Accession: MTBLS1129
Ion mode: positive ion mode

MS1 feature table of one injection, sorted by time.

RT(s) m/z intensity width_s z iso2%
152 765.369 4.5e3 2 2 -
152 523.233 4.0e3 2 3 -
152 510.585 2.1e4 3 3 -
153 271.916 3.8e3 5 - -
153 173.929 3.0e3 95 - -
153 396.873 3.0e3 2 3 -
153 282.903 3.9e3 4 - -
153 130.158 3.3e3 8 - -
154 239.966 1.0e4 6 - -
154 736.713 6.2e3 2 3 -
154 147.092 4.7e3 3 - -
154 553.036 4.0e3 3 - -
154 553.292 3.0e3 2 - -
154 145.001 3.5e3 24 - -
154 637.307 3.3e3 3 3 -
155 231.907 5.6e3 8 - -
155 272.933 9.1e3 7 - -
155 358.198 5.7e3 1 - -
156 246.170 1.5e4 3 1 -
156 257.979 1.1e4 13 - -
156 363.163 1.0e4 2 - -
156 385.143 9.7e3 2 1 -
156 583.278 4.0e3 2 2 -
156 578.182 1.0e4 2 2 -
156 660.775 2.6e4 2 - -
156 770.733 2.5e4 2 - -
156 660.920 2.3e4 2 - -
156 660.630 2.1e4 3 - -
156 770.568 1.8e4 2 3 -
156 661.205 1.0e4 2 - -
156 660.489 8.9e3 3 1 -
156 924.882 8.3e3 3 - -
156 679.068 7.5e3 2 - -
156 770.406 7.3e3 3 1 -
156 679.353 5.7e3 3 - -
156 925.076 5.6e3 3 - -
156 710.220 5.1e3 3 - -
156 828.089 5.0e3 3 3 -
156 791.913 4.4e3 3 2 -
156 777.058 3.7e3 2 2 -
156 932.267 3.5e3 3 - -
157 652.805 2.0e4 3 2 -
157 661.059 1.5e4 3 - -
157 771.069 1.5e4 2 - -
157 578.304 1.4e4 2 - -
157 578.429 1.1e4 3 - -
157 924.678 8.9e3 2 - -
157 578.556 8.6e3 2 - -
157 792.078 7.2e3 3 - -
157 679.211 6.9e3 3 - -
157 924.475 6.7e3 3 1 -
157 710.081 6.4e3 3 - -
157 661.351 6.3e3 2 - -
157 709.935 5.9e3 3 - -
157 678.926 5.4e3 2 - -
157 709.791 5.2e3 3 - -
157 827.922 3.8e3 2 3 -
157 670.923 3.7e3 2 - -
157 925.279 3.6e3 2 - -
157 578.055 3.6e3 3 - -
157 671.067 3.4e3 2 - -
157 679.496 3.2e3 3 - -
157 578.803 3.1e3 3 - -
157 448.188 4.6e3 3 3 -
157 207.148 3.9e3 3 - -
157 745.419 1.2e4 2 1 -
157 392.188 6.9e3 2 2 -
157 373.215 4.6e3 2 2 -
157 384.201 3.1e3 2 2 -
158 442.587 3.9e3 2 - -
158 456.847 3.5e3 2 - -
158 320.125 6.0e3 3 - -
158 752.820 6.0e3 2 2 -
158 285.203 3.8e3 3 2 -
159 733.847 1.4e4 2 2 -
159 502.215 6.6e3 3 3 -
159 744.834 4.3e3 2 1 -
159 145.004 3.2e3 3 - -
159 258.130 3.1e3 9 - -
159 500.600 3.1e3 2 3 -
159 508.504 3.6e3 2 - -
160 409.183 2.3e4 2 1 9
160 508.758 3.5e3 3 2 -
160 272.936 9.2e3 3 - -
160 593.906 6.9e3 3 - -
160 393.413 6.8e3 2 - -
160 388.455 6.3e3 2 - -
160 593.707 5.8e3 2 1 -
160 177.138 3.6e3 5 - -
160 362.238 3.4e3 2 - -
160 742.382 3.1e3 3 - -
160 594.107 7.4e3 3 - -
160 614.314 4.2e3 3 2 -
160 594.310 4.0e3 3 - -
160 271.916 3.5e3 9 - -
160 236.995 3.4e3 2 - -
160 519.766 3.3e3 3 - -
160 742.134 3.0e3 3 2 -
161 215.125 1.1e4 5 - -
161 699.360 3.2e3 3 - -
161 414.739 3.1e3 3 - -
161 272.186 1.2e4 3 - -
161 377.146 4.3e3 2 - -
161 605.309 4.2e3 3 2 -
161 336.194 4.0e3 3 1 -
161 627.294 3.4e3 2 2 -
161 577.352 3.0e3 3 - -
161 728.212 3.0e3 3 - -
161 543.615 6.1e3 2 3 -
161 282.907 4.1e3 2 - -
162 617.361 9.4e3 2 1 -
162 245.102 1.3e4 3 1 -
162 233.102 1.1e4 3 - -
162 257.102 9.5e3 3 - -
162 230.116 8.8e3 3 - -
162 429.173 6.5e3 2 1 -
162 229.108 5.4e3 3 - -
162 258.110 4.9e3 2 - -
162 407.188 4.1e3 3 - -
162 174.057 3.8e3 3 - -
162 293.336 3.1e3 2 - -
162 777.634 2.0e4 2 2 -
162 948.460 1.8e4 3 - -
162 759.373 1.3e4 3 - -
162 220.063 1.1e4 2 - -
162 147.091 9.5e3 4 - -
162 948.962 8.2e3 3 - -
162 787.371 5.5e3 2 2 -
162 957.946 4.3e3 2 - -
162 330.201 4.2e3 3 - -
162 787.118 3.1e3 2 2 -
163 758.975 2.5e4 3 - -
163 758.776 2.1e4 3 1 -
163 759.171 2.1e4 3 - -
163 948.212 1.4e4 3 2 -
163 758.572 9.7e3 3 1 -
163 947.965 5.5e3 2 - -
163 766.563 5.4e3 3 - -
163 766.359 5.1e3 3 1 -
163 766.763 4.1e3 3 - -
163 640.325 5.2e3 3 2 -
164 625.279 5.7e3 2 3 -
164 637.924 5.1e3 2 3 -
164 282.903 4.0e3 2 - -
164 937.410 3.7e3 3 2 -
164 516.306 3.2e3 3 - -
164 491.930 3.4e3 2 3 -
164 236.995 3.4e3 4 - -
164 491.936 3.6e3 2 3 -
165 380.967 5.1e3 3 2 -
165 507.621 4.8e3 3 3 -
165 381.219 4.7e3 3 - -
165 258.130 3.0e3 19 - -
165 478.488 7.7e3 2 2 -
165 478.240 7.3e3 3 2 -
165 637.310 3.9e3 2 3 -
165 400.585 3.3e3 2 3 -
165 453.209 1.3e4 2 1 10
165 538.530 1.3e4 2 2 -
165 431.229 5.4e3 2 - -
165 431.028 4.6e3 2 - -
165 432.495 4.1e3 2 - -
165 717.702 3.6e3 2 3 -
166 538.784 1.7e4 2 - -
166 300.200 1.4e4 3 2 -
166 539.282 5.3e3 3 - -
166 263.138 4.4e3 2 - -
166 431.427 3.3e3 3 - -
166 343.539 7.9e3 3 3 -
166 514.802 3.8e3 3 2 -
166 186.036 3.4e3 127 - -
166 343.130 1.7e4 3 1 -
166 360.236 4.2e3 3 - -
167 397.228 4.9e3 3 2 -
167 307.142 3.5e3 3 - -
167 492.651 3.4e3 2 - -
167 492.849 3.0e3 2 - -
167 257.975 1.0e4 5 - -
167 215.092 5.1e3 30 - -
167 248.223 1.2e4 2 1 -
167 911.947 6.1e3 2 2 -
167 282.907 4.1e3 9 - -
167 366.715 3.8e3 2 2 -
167 882.568 4.8e3 3 1 -
167 442.925 4.2e3 2 3 -
167 611.348 3.3e3 2 2 -
167 366.967 3.0e3 4 - -
168 441.786 6.7e3 3 2 -
168 451.212 4.3e3 3 - -
168 481.746 3.3e3 2 - -
168 668.383 5.8e3 3 2 -
168 334.697 5.6e3 3 2 -
168 555.363 4.6e3 3 1 -
168 389.226 4.2e3 2 3 -
168 361.213 3.4e3 2 2 -
168 305.151 1.7e4 2 2 -
168 445.929 1.3e4 3 3 -
168 334.701 6.0e3 3 - -
168 334.948 5.0e3 3 - -
168 679.377 3.8e3 3 2 -
